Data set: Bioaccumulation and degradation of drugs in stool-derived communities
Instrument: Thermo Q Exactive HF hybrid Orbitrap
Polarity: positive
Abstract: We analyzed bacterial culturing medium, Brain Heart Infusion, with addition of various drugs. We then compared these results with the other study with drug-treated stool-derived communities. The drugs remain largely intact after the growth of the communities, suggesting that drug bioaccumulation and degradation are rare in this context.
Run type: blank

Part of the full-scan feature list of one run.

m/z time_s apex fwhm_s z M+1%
146.118 102 5.7e4 7 - -
684.203 102 5.2e4 16 - -
318.301 102 4.6e4 5 - -
129.091 102 3.9e4 5 - -
163.171 102 3.4e4 8 - -
214.151 102 8.0e4 2 - -
185.154 102 5.2e4 11 - -
210.113 102 4.9e4 6 - -
61.031 102 3.7e4 11 - -
113.071 102 1.1e5 14 - -
214.109 102 1.0e5 11 - -
277.191 102 9.1e4 9 - -
199.144 102 6.1e4 11 - -
223.096 102 6.0e4 8 - -
182.154 102 5.9e4 8 - -
272.186 102 5.3e4 6 - -
392.288 102 4.5e4 10 - -
158.081 102 4.3e4 6 - -
230.248 103 1.4e5 9 - -
354.932 103 1.4e5 17 - -
154.086 103 1.4e5 5 - -
102.109 103 9.7e4 17 - -
130.050 103 7.2e4 24 - -
116.017 103 6.9e4 2 - -
244.166 103 6.4e4 9 - -
127.112 103 5.8e4 54 - -
154.050 103 5.4e4 4 - -
60.036 103 5.2e4 20 - -
219.174 103 4.4e5 8 1 19
114.055 103 8.6e4 23 - -
184.108 103 6.9e4 50 - -
145.122 103 6.0e4 8 - -
322.285 103 4.7e4 4 - -
360.181 103 4.1e4 3 - -
368.265 103 4.1e4 3 - -
139.016 103 3.8e4 2 - -
180.102 103 3.8e4 5 - -
138.066 103 3.7e4 3 - -
304.191 104 1.3e5 3 - -
125.096 104 6.6e4 12 - -
